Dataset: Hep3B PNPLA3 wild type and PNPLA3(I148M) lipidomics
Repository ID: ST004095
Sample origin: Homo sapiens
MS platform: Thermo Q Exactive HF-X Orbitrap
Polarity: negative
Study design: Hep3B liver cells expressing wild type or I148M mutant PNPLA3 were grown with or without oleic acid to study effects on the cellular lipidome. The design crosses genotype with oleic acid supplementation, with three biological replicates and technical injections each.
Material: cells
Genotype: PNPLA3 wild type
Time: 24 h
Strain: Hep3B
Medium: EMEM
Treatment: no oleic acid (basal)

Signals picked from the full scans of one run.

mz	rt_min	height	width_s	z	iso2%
226.9942	0.89	4.4e4	7	-	-
242.0049	0.89	4.3e4	6	-	-
249.0224	0.89	4.1e4	8	-	-
220.8770	0.91	4.7e4	12	-	-
219.8782	0.92	4.8e4	10	-	-
365.1395	0.92	4.7e4	7	-	-
251.0957	0.92	4.0e4	7	-	-
351.1237	0.94	1.7e5	6	1	-
333.1131	0.94	1.6e5	9	1	-
238.0717	0.94	1.0e5	6	-	-
222.8777	0.94	8.9e4	10	-	-
259.0974	0.94	7.6e4	8	1	-
211.0759	0.94	6.6e4	7	-	-
216.8792	0.94	4.6e4	8	-	-
457.1656	0.94	4.5e4	6	-	-
304.1094	0.94	4.3e4	8	-	-
239.0922	0.94	4.1e4	9	-	-
517.2018	0.96	2.7e5	9	1	9
447.1342	0.96	1.8e5	8	1	16
623.2438	0.96	1.5e5	9	1	11
543.0728	0.96	1.4e5	7	1	-
211.0971	0.96	9.2e4	9	1	-
335.1287	0.96	8.1e4	9	1	-
729.2859	0.96	7.7e4	8	1	22
229.0866	0.96	6.7e4	9	-	-
631.1949	0.96	6.7e4	10	1	-
439.1549	0.96	6.5e4	10	-	-
257.0818	0.96	6.4e4	7	-	-
305.0819	0.96	4.2e4	5	-	-
441.1708	0.96	4.2e4	7	-	-
242.1758	0.97	2.3e5	8	1	-
419.1110	0.97	2.1e5	10	-	-
525.1529	0.97	1.4e5	10	1	-
643.0958	0.97	4.2e4	9	-	-
514.8931	0.97	4.2e4	11	-	-
341.1393	0.99	1.0e5	9	1	-
285.0767	0.99	4.5e4	8	-	-
214.4428	0.99	4.1e4	20	-	-
445.1863	1.00	8.1e4	8	1	-
922.4805	1.00	7.9e4	10	1	-
473.1813	1.00	7.8e4	7	1	-
679.1353	1.00	5.1e4	13	-	-
491.1921	1.02	2.0e5	10	1	7
295.1549	1.04	1.3e5	8	1	-
326.1478	1.04	1.1e5	9	-	-
329.1756	1.04	9.7e4	8	1	-
420.1143	1.04	5.6e4	10	-	-
329.2332	1.04	4.8e4	10	-	-
353.2333	1.04	4.5e4	9	-	-
439.1373	1.05	3.3e5	9	1	-
213.0553	1.07	6.4e4	14	-	-
423.1635	1.08	1.3e5	8	1	-
258.0770	1.08	7.5e4	8	1	-
271.0159	1.10	1.3e5	11	-	-
401.1790	1.10	6.2e4	7	1	-
212.8813	1.11	1.6e5	10	-	-
221.1544	1.11	5.7e4	9	1	-
224.8031	1.11	4.6e4	14	-	-
210.8836	1.13	2.2e5	10	-	-
365.1067	1.13	8.3e4	6	-	-
407.1686	1.13	7.2e4	7	1	-
459.2024	1.13	4.3e4	10	1	-
293.1758	1.14	4.0e5	9	-	-
235.1701	1.14	5.6e4	9	-	-
239.1286	1.16	2.2e5	8	1	-
232.9863	1.16	1.0e5	10	-	-
236.1051	1.16	8.8e4	9	1	-
239.0670	1.16	5.6e4	5	-	-
297.1529	1.17	3.0e5	6	1	7
294.1792	1.19	7.1e4	10	-	-
242.0820	1.22	2.9e5	8	1	-
356.0752	1.22	8.0e4	7	-	-
387.2865	1.24	1.9e5	9	1	-
308.0751	1.27	1.2e5	9	1	-
243.1599	1.29	4.7e4	10	1	-
502.1483	1.33	1.2e5	11	-	-
293.1395	1.33	6.5e4	11	-	-
353.2003	1.35	2.4e5	9	1	4
389.1588	1.37	5.9e4	13	-	-
388.1553	1.43	2.4e5	11	-	-
325.1841	1.49	3.9e5	15	1	-
279.1636	1.52	6.2e4	9	1	-
586.3148	1.54	7.2e4	7	1	-
498.2625	1.57	1.9e5	7	1	-
619.2887	1.57	8.9e4	6	1	-
481.2571	1.59	6.1e4	8	1	-
221.1543	1.60	5.0e4	9	-	-
315.2538	1.60	4.7e4	21	-	-
415.3175	1.62	7.0e4	8	1	-
353.2003	1.63	3.6e5	7	1	4
315.1965	1.70	4.2e4	9	1	-
397.2263	1.71	2.1e5	6	1	3
433.1807	1.71	4.8e4	15	1	-
452.2784	1.74	6.0e4	8	1	-
391.2853	1.76	1.2e5	12	1	-
441.2526	1.76	1.1e5	7	1	-
557.2882	1.76	5.0e4	7	1	-
339.1997	1.77	1.8e5	23	-	-
424.2469	1.77	1.5e5	6	1	-
485.2790	1.77	5.6e4	6	1	-
